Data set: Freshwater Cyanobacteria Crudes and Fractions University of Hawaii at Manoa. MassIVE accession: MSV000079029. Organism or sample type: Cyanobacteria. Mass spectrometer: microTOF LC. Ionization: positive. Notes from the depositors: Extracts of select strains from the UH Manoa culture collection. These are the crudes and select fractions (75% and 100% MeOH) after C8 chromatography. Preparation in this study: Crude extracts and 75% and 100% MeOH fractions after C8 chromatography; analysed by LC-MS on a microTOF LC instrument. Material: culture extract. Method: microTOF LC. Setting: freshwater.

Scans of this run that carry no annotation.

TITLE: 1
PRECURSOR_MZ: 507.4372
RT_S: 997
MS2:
507.4419 / 100.0
358.2154 / 36.6
277.1452 / 28.5
504.3738 / 22.2
359.2141 / 19.5
377.2234 / 16.7
315.1898 / 15.4
282.2709 / 14.9
178.1569 / 14.0
260.1771 / 12.2

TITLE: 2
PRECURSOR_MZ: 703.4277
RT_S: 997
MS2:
703.4252 / 100.0
700.5896 / 16.4
701.4804 / 9.3
546.4910 / 8.2
700.7947 / 8.2
622.9503 / 6.5
226.9587 / 6.2
524.0314 / 6.2
635.3898 / 6.2
699.6578 / 6.2

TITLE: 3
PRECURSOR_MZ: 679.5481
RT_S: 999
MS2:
679.5411 / 100.0
677.5273 / 25.8
677.4815 / 19.9
660.7687 / 12.4
676.3992 / 10.1
513.2485 / 9.5
350.1624 / 8.8
497.4260 / 8.8
559.6982 / 8.8
664.4607 / 8.8

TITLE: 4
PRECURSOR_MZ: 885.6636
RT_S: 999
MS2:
885.6645 / 100.0
714.2606 / 20.9
814.5682 / 17.7
303.0748 / 16.3
227.1483 / 14.4
456.9692 / 14.0
802.5769 / 14.0
608.2261 / 13.0
658.5748 / 13.0
671.5450 / 13.0

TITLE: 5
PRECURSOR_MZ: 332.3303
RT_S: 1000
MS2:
332.3339 / 100.0
240.2623 / 39.8
265.1047 / 8.7
314.1269 / 8.1
274.1585 / 7.3
232.2712 / 6.7
267.0908 / 6.7
299.6886 / 6.7
330.2241 / 6.7
199.1351 / 5.8

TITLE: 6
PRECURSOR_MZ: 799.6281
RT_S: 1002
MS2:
799.6315 / 100.0
797.4592 / 1.9
736.7524 / 1.6
284.2772 / 1.4
626.7745 / 1.3
532.2937 / 1.3
413.3409 / 1.2
795.6152 / 1.2
557.3632 / 1.2
723.6270 / 1.1

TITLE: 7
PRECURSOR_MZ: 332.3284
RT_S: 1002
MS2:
332.3305 / 100.0
240.2647 / 44.6
241.2708 / 12.2
317.0826 / 7.8
329.2055 / 6.1
253.1714 / 5.7
330.3052 / 5.7
285.7515 / 4.7
317.2983 / 4.4
240.1724 / 4.1

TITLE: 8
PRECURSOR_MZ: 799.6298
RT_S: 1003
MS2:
799.6276 / 100.0
797.6129 / 8.5
796.6249 / 4.2
714.2266 / 2.2
403.4861 / 1.8
544.9870 / 1.8
545.1656 / 1.8
356.0557 / 1.7
713.4772 / 1.7
213.0986 / 1.6

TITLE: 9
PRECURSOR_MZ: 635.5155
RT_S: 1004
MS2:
635.5222 / 100.0
632.5587 / 17.7
633.4003 / 10.4
430.8630 / 9.8
573.5058 / 9.1
278.2903 / 8.5
310.2974 / 8.5
467.2325 / 8.2
330.8731 / 6.9
489.7643 / 6.6

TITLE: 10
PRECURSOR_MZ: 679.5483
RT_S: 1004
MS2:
679.5475 / 100.0
677.4088 / 40.7
278.1918 / 22.2
269.1261 / 21.6
676.6018 / 21.6
677.5618 / 19.8
676.4228 / 19.2
676.0125 / 18.6
327.0578 / 16.2
221.0721 / 15.0

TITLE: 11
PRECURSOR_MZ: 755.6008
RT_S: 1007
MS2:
755.6003 / 100.0
601.4380 / 4.3
279.1310 / 3.8
688.5167 / 3.6
412.9522 / 3.2
528.3889 / 3.2
547.4153 / 3.1
752.5466 / 3.1
753.5894 / 3.1
633.3989 / 2.9

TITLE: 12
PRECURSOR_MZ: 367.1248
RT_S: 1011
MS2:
324.3261 / 100.0
284.2947 / 58.6
285.2951 / 58.6
299.1150 / 35.7
344.9454 / 30.0
262.1549 / 28.6
285.8808 / 28.6
364.2886 / 28.6
324.2051 / 24.3
331.9175 / 22.9
